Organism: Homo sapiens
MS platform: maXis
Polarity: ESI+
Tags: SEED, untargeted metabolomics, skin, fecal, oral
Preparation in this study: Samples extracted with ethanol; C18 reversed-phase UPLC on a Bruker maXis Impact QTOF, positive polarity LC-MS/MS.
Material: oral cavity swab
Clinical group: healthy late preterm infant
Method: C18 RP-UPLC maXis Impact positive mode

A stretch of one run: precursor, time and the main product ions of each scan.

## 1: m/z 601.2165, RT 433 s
```text
  85.1033|12
  89.0618|21
  133.0885|46
  177.1165|26
  233.0822|144
  234.0855|24
  261.1130|11
  365.1420|24
  381.1023|199
  382.1038|36
  479.1768|108
  480.1810|22
  599.3659|25
  601.2165|999
```

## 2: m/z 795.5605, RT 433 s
```text
  89.0627|5
  133.0883|7
  793.5444|16
  795.5607|999
```

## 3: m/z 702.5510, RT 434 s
```text
  85.1040|130
  89.0625|476
  113.1344|91
  127.1508|74
  133.0886|999
  134.0918|74
  177.1152|517
  221.1431|164
  271.2682|74
  315.2956|90
  365.1426|117
  503.3174|119
  685.5239|280
  702.5511|404
```

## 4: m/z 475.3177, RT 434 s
```text
  85.1019|23
  89.0624|85
  133.0888|109
  177.1150|60
  221.1416|21
  251.0829|36
  333.1932|25
  375.2055|21
  450.2935|24
  450.7995|28
  472.3070|420
  472.8086|319
  473.3541|634
  475.3164|999
```

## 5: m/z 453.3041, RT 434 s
```text
  85.1034|48
  89.0626|120
  133.0887|114
  177.1127|39
  207.0566|45
  233.0744|52
  251.0841|58
  275.1140|45
  277.0995|59
  428.2808|42
  450.2928|609
  450.7955|431
  451.2956|125
  453.3025|999
```

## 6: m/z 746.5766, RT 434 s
```text
  85.1041|87
  89.0623|401
  113.1349|81
  117.0928|70
  127.1497|80
  133.0883|999
  177.1150|501
  221.1428|108
  265.1671|61
  315.2957|67
  547.3426|61
  729.5512|219
  730.5547|119
  746.5776|608
```

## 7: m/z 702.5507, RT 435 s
```text
  85.1042|107
  89.0621|468
  99.1193|66
  113.1347|96
  117.0933|81
  133.0885|999
  134.0908|59
  177.1153|525
  221.1424|111
  315.2937|71
  503.3146|86
  685.5245|222
  686.5271|99
  702.5518|408
```

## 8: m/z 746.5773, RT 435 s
```text
  85.1039|106
  89.0622|463
  113.1345|83
  117.0929|124
  127.1510|91
  133.0884|999
  134.0909|75
  177.1152|461
  221.1422|148
  271.2686|76
  315.2966|93
  729.5511|266
  730.5562|107
  746.5772|580
```

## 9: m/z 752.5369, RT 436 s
```text
  749.5165|20
  752.5375|999
```

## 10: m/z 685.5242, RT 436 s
```text
  85.1039|129
  89.0627|533
  113.1338|76
  117.0932|52
  131.0742|57
  133.0882|999
  134.0924|54
  177.1151|465
  183.2131|53
  221.1406|96
  265.1713|60
  503.3195|56
  683.4430|167
  685.5218|50
```

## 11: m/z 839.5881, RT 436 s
```text
  89.0624|8
  133.0888|16
  177.1132|6
  835.6359|6
  836.6361|7
  837.5734|9
  839.5881|999
```

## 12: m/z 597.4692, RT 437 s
```text
  71.0888|96
  85.1035|182
  89.0624|716
  133.0882|999
  134.0908|77
  149.0626|130
  163.0779|104
  177.1154|507
  221.1422|90
  233.0819|205
  318.2104|66
  381.1018|157
  479.1750|66
  595.3923|263
```

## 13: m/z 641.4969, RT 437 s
```text
  85.1035|124
  89.0622|501
  99.1192|53
  113.1356|44
  117.0934|47
  127.1512|72
  133.0885|999
  134.0920|74
  175.0998|48
  177.1150|419
  221.1420|95
  271.2676|46
  283.1813|45
  639.4165|129
```

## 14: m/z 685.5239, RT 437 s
```text
  71.0887|75
  85.1034|140
  87.0458|61
  89.0623|512
  99.1205|60
  113.1351|97
  117.0928|65
  133.0882|999
  134.0923|74
  175.0987|54
  177.1152|477
  221.1391|70
  503.3170|70
  683.4470|96
```

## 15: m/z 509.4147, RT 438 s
```text
  71.0889|111
  85.1040|172
  87.0460|71
  89.0619|665
  97.1037|132
  127.1520|81
  133.0885|999
  134.0928|82
  177.1148|294
  274.1855|76
  327.2081|126
  333.1920|81
  340.2247|110
  507.3388|433
```

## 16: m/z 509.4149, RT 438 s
```text
  71.0886|109
  85.1041|340
  87.0478|76
  89.0624|999
  97.1048|58
  111.1197|57
  117.0924|61
  133.0877|896
  134.0902|101
  177.1147|340
  327.2048|132
  333.1949|78
  340.2304|87
  507.3379|463
```

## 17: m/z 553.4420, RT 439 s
```text
  71.0890|145
  85.1046|168
  89.0622|805
  111.1196|57
  113.1356|67
  133.0879|999
  134.0922|86
  177.1144|517
  221.1430|73
  318.2111|65
  333.1983|58
  371.2330|72
  377.2220|60
  551.3696|181
```

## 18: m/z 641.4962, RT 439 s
```text
  71.0885|83
  85.1038|180
  89.0624|672
  99.1193|53
  113.1351|68
  117.0929|76
  127.1505|55
  133.0884|999
  134.0932|62
  177.1152|531
  221.1431|95
  340.2276|48
  459.2871|52
  639.4189|79
```

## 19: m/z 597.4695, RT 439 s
```text
  71.0885|51
  85.1037|150
  87.0458|47
  89.0621|583
  113.1351|73
  117.0930|74
  127.1516|79
  133.0886|999
  134.0913|70
  177.1151|389
  221.1413|89
  227.2411|48
  415.2592|66
  595.3935|71
```

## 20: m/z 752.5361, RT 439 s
```text
  751.5335|999
  752.5372|374
```

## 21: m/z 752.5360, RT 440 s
```text
  751.5333|999
  752.5371|380
```

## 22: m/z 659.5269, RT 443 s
```text
  85.1036|109
  89.0622|430
  113.1351|79
  117.0939|66
  133.0883|999
  134.0917|72
  177.1149|524
  183.2141|130
  221.1425|111
  315.2939|91
  459.2888|122
  641.4980|234
  642.4971|90
  659.5244|85
```

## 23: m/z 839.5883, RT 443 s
```text
  89.0632|6
  133.0882|15
  177.1151|7
  835.6323|5
  836.6424|6
  839.5882|999
```

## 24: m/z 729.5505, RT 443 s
```text
  85.1045|103
  89.0623|493
  113.1337|76
  117.0924|102
  127.1504|70
  131.0725|57
  133.0882|999
  134.0912|82
  175.0988|53
  177.1148|413
  183.2138|146
  221.1413|86
  271.2680|61
  315.2941|69
```

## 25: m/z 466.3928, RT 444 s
```text
  71.0882|119
  85.1043|280
  89.0621|999
  90.0641|54
  99.1200|64
  117.0920|50
  133.0887|959
  134.0918|98
  177.1145|340
  178.1172|67
  230.1568|58
  239.1548|66
  283.1804|106
  333.1941|115
```

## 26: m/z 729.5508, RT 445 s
```text
  71.0886|58
  85.1039|140
  87.0466|69
  89.0623|600
  99.1197|68
  113.1349|90
  117.0925|91
  127.1507|70
  133.0883|999
  177.1146|524
  183.2142|158
  221.1411|117
  271.2683|62
  406.2676|59
```

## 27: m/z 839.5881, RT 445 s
```text
  89.0624|8
  133.0877|14
  177.1148|6
  835.6346|6
  836.6440|6
  839.5876|999
```

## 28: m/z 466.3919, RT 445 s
```text
  71.0882|111
  85.1041|323
  89.0624|883
  90.0648|73
  107.0715|52
  113.1357|52
  133.0888|999
  134.0914|70
  177.1154|293
  195.1226|57
  239.1536|102
  283.1794|116
  318.2083|74
  431.2500|58
```

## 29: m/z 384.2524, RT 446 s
```text
  163.0322|37
  181.0411|49
  183.0798|42
  189.0463|41
  207.0567|91
  227.1074|59
  233.0756|126
  251.0866|179
  277.1004|159
  321.1277|75
  362.2384|106
  362.7412|44
  365.1576|45
  384.2525|999
```

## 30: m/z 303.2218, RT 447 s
```text
  71.0163|272
  89.0258|999
  99.0106|52
  145.0896|177
  179.0043|49
  205.0168|33
```

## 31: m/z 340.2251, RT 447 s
```text
  105.0362|281
  161.0670|108
  163.0292|118
  163.0780|276
  181.0402|72
  183.0813|73
  207.0569|209
  233.0740|134
  249.1201|91
  251.0842|312
  277.1016|223
  318.2130|192
  321.1292|105
  340.2243|999
```

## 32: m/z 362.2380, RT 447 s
```text
  145.0885|45
  163.0305|75
  181.0398|60
  189.0465|51
  205.0935|60
  207.0577|182
  227.1099|63
  233.0731|121
  251.0838|285
  277.0992|139
  321.1274|81
  340.2261|173
  340.7234|52
  362.2390|999
```

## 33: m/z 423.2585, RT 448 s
```text
  89.0624|12
  134.9866|91
  152.9973|400
  154.0009|17
  162.9819|310
  163.9851|16
  171.0084|10
  180.9926|999
  181.9958|42
  199.0034|153
  237.0561|44
  255.0670|15
  311.1307|15
```

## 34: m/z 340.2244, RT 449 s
```text
  105.0359|366
  161.0677|116
  163.0787|385
  189.0475|95
  207.0574|227
  233.0742|180
  251.0850|291
  277.1001|222
  280.2677|320
  298.2804|592
  299.2827|120
  318.2126|131
  321.1252|153
  340.2253|999
```

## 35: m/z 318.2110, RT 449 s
```text
  105.0363|147
  149.0628|228
  150.0661|257
  161.0682|179
  163.0305|166
  181.0425|146
  183.0815|156
  207.0576|343
  227.1086|125
  233.0743|217
  251.0844|482
  277.1003|247
  296.1972|144
  318.2121|999
```

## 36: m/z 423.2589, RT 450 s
```text
  106.9918|10
  134.9866|119
  152.9974|450
  154.0012|15
  162.9820|349
  163.9853|14
  171.0084|11
  180.9928|999
  181.9964|41
  182.9970|10
  199.0034|149
  237.0565|38
  255.0673|13
  311.1320|13
```

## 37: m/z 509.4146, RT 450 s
```text
  71.0873|94
  85.1031|203
  89.0623|753
  117.0930|73
  133.0882|999
  134.0910|99
  177.1150|346
  183.2134|81
  274.1834|69
  296.1983|860
  296.6998|267
  327.2082|112
  441.1655|87
  507.3239|86
```

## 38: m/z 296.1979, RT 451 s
```text
  139.0556|115
  161.0685|417
  163.0292|275
  181.0418|155
  183.0817|368
  189.0462|130
  205.0933|194
  207.0567|439
  225.0665|90
  233.0744|358
  251.0836|564
  274.1830|109
  277.1003|376
  296.1977|999
```

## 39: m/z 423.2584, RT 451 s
```text
  89.0621|22
  133.0882|12
  134.9865|120
  152.9973|474
  154.0007|13
  162.9818|354
  163.9854|17
  171.0081|11
  180.9926|999
  181.9961|43
  199.0032|153
  237.0561|38
  255.0680|11
  311.1306|12
```

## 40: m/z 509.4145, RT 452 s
```text
  71.0886|99
  85.1041|154
  89.0621|943
  99.1205|67
  133.0884|999
  134.0922|91
  177.1150|403
  183.2133|90
  274.1824|72
  296.1976|346
  296.7026|65
  327.2057|70
  441.1621|76
  507.3242|110
```

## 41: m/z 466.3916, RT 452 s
```text
  71.0890|154
  85.1036|194
  89.0626|999
  90.0656|79
  133.0883|997
  134.0925|61
  161.0663|79
  177.1153|315
  180.9945|201
  195.1249|51
  199.0033|53
  239.1551|60
  252.1713|195
  283.1805|109
```

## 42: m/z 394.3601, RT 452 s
```text
  71.0881|170
  85.1033|217
  89.0621|999
  107.0758|100
  113.1358|91
  133.0890|666
  134.0922|85
  151.1004|136
  177.1147|170
  195.1268|667
  196.1294|106
  230.1568|99
  249.0433|109
  377.3368|108
```

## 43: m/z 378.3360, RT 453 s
```text
  71.0885|190
  85.1028|360
  89.0616|999
  105.0361|40
  107.0699|76
  133.0889|777
  134.0892|66
  147.1217|45
  151.0993|166
  177.1154|113
  195.1261|275
  196.1321|58
  230.1586|97
  251.0834|42
```

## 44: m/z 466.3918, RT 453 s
```text
  71.0886|140
  85.1031|308
  89.0621|922
  133.0884|999
  151.1010|55
  159.1187|48
  177.1155|278
  180.9933|91
  183.2123|97
  239.1527|62
  252.1775|55
  283.1820|139
  296.1956|60
  431.2525|89
```

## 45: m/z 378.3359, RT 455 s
```text
  71.0889|284
  85.1029|264
  89.0617|999
  90.0649|82
  107.0720|145
  127.1522|99
  133.0880|707
  134.0944|56
  149.0598|54
  151.0980|197
  159.1209|54
  177.1160|109
  179.0059|59
  195.1250|458
```

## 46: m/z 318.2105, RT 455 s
```text
  105.0354|131
  149.0622|343
  150.0663|260
  161.0681|166
  163.0293|126
  183.0819|121
  189.0460|152
  207.0562|311
  227.1088|141
  233.0711|222
  251.0847|390
  277.1002|272
  296.1945|157
  318.2105|999
```

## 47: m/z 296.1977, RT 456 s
```text
  145.0177|120
  148.0603|94
  161.0671|422
  163.0303|290
  181.0423|235
  183.0797|220
  189.0457|186
  205.0949|201
  207.0564|461
  225.0681|158
  233.0739|273
  251.0834|632
  277.0982|288
  296.1975|999
```

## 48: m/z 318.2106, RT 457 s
```text
  105.0352|333
  106.0396|186
  149.0615|559
  150.0652|499
  161.0670|174
  163.0301|139
  183.0796|96
  205.0947|150
  207.0577|321
  227.1054|180
  233.0748|300
  251.0852|349
  277.1017|256
  318.2107|999
```

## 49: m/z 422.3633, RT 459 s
```text
  71.0894|105
  85.1038|226
  89.0618|999
  97.1036|52
  133.0879|542
  134.0924|63
  134.9854|158
  152.9967|575
  162.9815|359
  177.1149|140
  180.9917|862
  195.1247|100
  199.0018|125
  239.1513|242
```

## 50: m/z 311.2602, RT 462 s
```text
  105.0351|596
  149.0614|999
  311.2623|254
```

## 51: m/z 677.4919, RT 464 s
```text
  133.0895|11
  184.0752|10
  243.1019|8
  337.1094|248
  338.1115|37
  365.1418|509
  366.0901|5
  366.1466|100
  367.1479|11
  635.4137|5
  674.4482|8
  675.4558|14
  677.4914|999
```

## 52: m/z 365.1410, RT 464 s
```text
  89.0604|39
  105.0350|35
  163.0741|37
  215.0284|33
  243.1008|98
  335.1953|38
  365.1413|999
```

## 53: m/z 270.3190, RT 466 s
```text
  71.0872|135
  85.1035|141
  270.3182|999
```

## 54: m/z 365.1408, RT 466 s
```text
  197.0145|42
  243.0972|42
  365.1407|999
```

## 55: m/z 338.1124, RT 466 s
```text
  98.9769|466
  105.0339|142
  116.9883|281
  145.1023|140
  158.9985|386
  177.0070|714
  195.0169|167
  215.0288|144
  338.1141|999
```

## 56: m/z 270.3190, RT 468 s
```text
  71.0891|206
  85.1023|127
  270.3192|999
```

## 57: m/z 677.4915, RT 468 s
```text
  243.1004|5
  337.0587|6
  337.1094|166
  338.1115|24
  365.1408|374
  366.1440|60
  367.1500|8
  631.4009|13
  675.4279|7
  675.4755|9
  677.4916|999
```

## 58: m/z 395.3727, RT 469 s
```text
  81.0724|261
  95.0875|321
  105.0709|205
  109.1027|212
  131.0872|181
  133.1030|414
  145.1029|999
  147.1185|499
  157.1032|155
  159.1192|883
  161.1348|177
  173.1345|252
  185.1347|178
  395.3713|518
```

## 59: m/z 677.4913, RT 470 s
```text
  133.0876|6
  177.1136|6
  337.1091|236
  338.1126|40
  365.0624|6
  365.1405|468
  366.1444|87
  367.1456|10
  631.3908|6
  632.4002|6
  675.4341|9
  677.4917|999
```

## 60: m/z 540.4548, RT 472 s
```text
  85.1022|94
  89.0618|612
  117.0947|64
  133.0873|999
  134.0909|96
  151.0962|69
  177.1148|436
  197.2271|84
  286.2813|62
  327.2057|367
  340.3244|104
  523.4270|268
  524.4368|84
  537.3811|79
```

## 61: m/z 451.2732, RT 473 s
```text
  83.0884|26
  89.0632|36
  95.0874|31
  133.0842|38
  205.1614|57
  215.1494|21
  233.1543|51
  239.1550|30
  339.2725|21
  383.3405|47
  395.2139|83
  425.3514|28
  435.3349|45
  451.2722|999
```

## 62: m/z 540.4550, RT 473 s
```text
  89.0619|590
  99.1202|92
  117.0945|92
  133.0878|999
  134.0942|102
  141.1659|123
  177.1135|450
  197.2283|153
  239.1535|101
  283.1778|96
  327.2036|141
  523.4263|213
  537.3693|89
  538.3512|103
```

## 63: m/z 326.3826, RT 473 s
```text
  121.1025|11
  184.2030|9
  186.2237|207
  187.2259|35
  286.3131|12
  326.3825|999
```

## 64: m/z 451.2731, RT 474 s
```text
  89.0617|161
  99.0451|53
  133.0865|137
  177.1140|70
  197.1367|57
  215.1850|58
  229.1629|99
  239.1500|57
  383.3346|65
  395.2065|52
  435.3398|94
  449.2945|88
  451.2717|999
```

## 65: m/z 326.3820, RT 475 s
```text
  184.2089|22
  186.2233|192
  187.2265|23
  326.3824|999
```

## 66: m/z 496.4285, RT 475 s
```text
  89.0619|336
  105.0355|60
  133.0884|410
  142.0911|80
  154.0849|61
  177.1131|191
  195.1279|68
  239.1516|59
  283.1784|250
  477.3441|85
  479.3971|90
  493.3334|245
  494.3541|107
  494.5719|999
```

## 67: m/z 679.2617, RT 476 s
```text
  177.1156|13
  333.2768|12
  337.1087|455
  338.1119|107
  339.1166|21
  365.1405|999
  366.1437|216
  367.1487|21
  395.3690|13
  677.4918|851
```

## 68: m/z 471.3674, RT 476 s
```text
  99.0490|16
  133.1022|18
  189.1141|23
  215.1880|19
  383.3313|22
  425.3506|16
  453.3433|49
  454.3506|33
  468.5567|18
  469.3427|37
  471.3717|999
```

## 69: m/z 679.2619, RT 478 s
```text
  133.0893|13
  184.0766|13
  243.1010|11
  337.1087|511
  338.1121|91
  339.1067|13
  350.2661|14
  353.2692|16
  365.1402|999
  366.1437|210
  367.1439|30
  677.4911|417
```

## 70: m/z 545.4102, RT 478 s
```text
  133.0888|7
  165.0908|6
  233.0782|12
  337.1093|67
  338.1106|10
  371.2520|6
  389.2528|6
  447.3003|6
  448.3110|6
  505.3318|8
  542.3975|6
  543.3542|7
  543.3920|11
  545.4095|999
```

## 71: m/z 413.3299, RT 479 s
```text
  95.0861|18
  107.0488|13
  157.1029|29
  187.1530|16
  211.1505|19
  253.1980|14
  295.2049|14
  313.2094|30
  331.2190|73
  411.3676|139
  413.3295|999
```

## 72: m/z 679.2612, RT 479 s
```text
  133.0859|15
  337.1086|497
  338.1133|85
  339.1142|16
  365.1403|999
  366.1425|222
  367.1476|25
  677.4885|379
```

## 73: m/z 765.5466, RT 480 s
```text
  89.0613|14
  133.0868|16
  184.0752|116
  185.0769|19
  337.1065|27
  411.3659|16
  449.3083|343
  450.3135|107
  451.2748|19
  451.3145|23
  577.5248|14
  762.5984|29
  763.5359|32
  765.5430|999
```

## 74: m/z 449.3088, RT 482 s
```text
  89.0625|27
  95.0875|24
  147.1169|32
  149.0610|24
  447.3045|27
  449.3075|999
```

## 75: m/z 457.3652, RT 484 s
```text
  133.1023|45
  135.1182|37
  149.1341|38
  175.1486|41
  187.1498|30
  193.1602|42
  215.1474|47
  421.3502|402
  422.3554|118
  437.3470|173
  438.3505|55
  439.3634|105
  440.3636|40
  455.3572|999
```

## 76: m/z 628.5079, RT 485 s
```text
  85.1031|148
  89.0611|376
  133.0871|999
  134.0932|85
  177.1141|625
  197.2295|88
  337.1026|112
  415.2586|141
  611.4799|173
  612.4838|90
  625.0416|478
  625.4282|153
  626.0500|91
  628.5110|146
```

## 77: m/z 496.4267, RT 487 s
```text
  71.0886|55
  85.1019|81
  89.0629|226
  133.0872|274
  177.1151|97
  283.1805|62
  339.2270|60
  365.1990|118
  385.1543|91
  429.3412|73
  441.2166|245
  493.3361|232
  494.3409|113
  494.5733|999
```

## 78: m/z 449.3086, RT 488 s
```text
  89.0636|50
  105.0360|34
  133.0857|60
  145.1033|46
  195.1234|31
  239.1502|64
  447.3203|48
  449.3074|999
```

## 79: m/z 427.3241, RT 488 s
```text
  119.0875|130
  133.1039|134
  149.1369|183
  161.1337|134
  215.1445|170
  243.1803|241
  289.1830|249
  301.1503|131
  340.2820|437
  353.2945|133
  381.3183|999
  382.3232|262
  424.4901|165
  425.2945|157
```

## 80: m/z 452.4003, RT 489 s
```text
  89.0635|351
  133.0858|339
  239.1528|258
  389.3451|187
  399.3274|120
  417.3393|356
  418.3531|239
  435.3706|125
  449.3086|999
  450.3080|404
```

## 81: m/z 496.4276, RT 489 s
```text
  89.0633|50
  133.0875|71
  177.1116|27
  239.1553|25
  270.3122|31
  283.1761|25
  385.1555|40
  441.2147|108
  479.4018|26
  493.3322|84
  494.3242|46
  494.5728|999
```

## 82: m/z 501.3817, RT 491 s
```text
  227.1263|24
  498.2777|82
  499.2869|25
  499.3708|32
  501.3813|999
```

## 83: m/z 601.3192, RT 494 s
```text
  179.0694|126
  259.0356|156
  315.0999|374
  316.1032|54
  443.1871|33
  471.1816|107
  499.2499|108
  500.2537|28
  501.2618|42
  527.2441|159
  528.2493|42
  545.2552|163
  546.2581|35
  601.3184|999
```

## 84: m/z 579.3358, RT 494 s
```text
  152.9954|68
  162.9815|63
  180.9911|442
  199.0013|79
  216.9915|63
  219.0075|88
  235.0023|349
  237.0541|84
  244.9865|214
  262.9975|999
  264.0008|105
  319.0616|165
  393.1361|63
  449.1989|72
```

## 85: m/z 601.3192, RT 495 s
```text
  179.0695|125
  259.0367|145
  315.1003|364
  316.1034|60
  443.1838|32
  471.1817|103
  499.2499|105
  500.2543|26
  501.2627|43
  527.2455|141
  528.2485|45
  545.2551|155
  546.2587|45
  601.3193|999
```

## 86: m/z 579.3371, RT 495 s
```text
  162.9809|69
  180.9913|493
  199.0018|103
  216.9906|81
  219.0068|75
  235.0019|306
  237.0544|88
  244.9868|192
  262.9975|999
  264.0010|75
  319.0616|134
  375.1252|56
  393.1366|54
  449.2000|76
```

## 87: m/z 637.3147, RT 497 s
```text
  147.1185|64
  239.0488|37
  325.2033|27
  337.0264|196
  337.1102|29
  393.0898|312
  394.0934|57
  469.1216|48
  525.1868|294
  526.1884|84
  581.2498|999
  582.2532|314
  583.2559|67
  637.3138|414
```

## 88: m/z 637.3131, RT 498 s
```text
  147.1178|84
  239.0485|50
  295.1137|28
  337.0270|261
  338.0301|35
  393.0906|390
  394.0951|62
  469.1227|60
  525.1859|314
  526.1885|87
  581.2495|999
  582.2533|337
  583.2551|57
  637.3132|375
```

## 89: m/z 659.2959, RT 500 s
```text
  89.0608|25
  133.0874|47
  365.1362|29
  657.3485|27
  657.4633|179
  659.2944|999
```

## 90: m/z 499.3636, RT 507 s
```text
  496.5756|115
  497.3798|96
  499.3646|999
```

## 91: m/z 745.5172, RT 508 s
```text
  184.0735|244
  185.0764|21
  308.2947|9
  309.2836|13
  310.2850|9
  311.2802|12
  337.1098|9
  603.5464|13
  742.4512|11
  742.5252|10
  743.4085|13
  743.5097|18
  745.5162|999
```
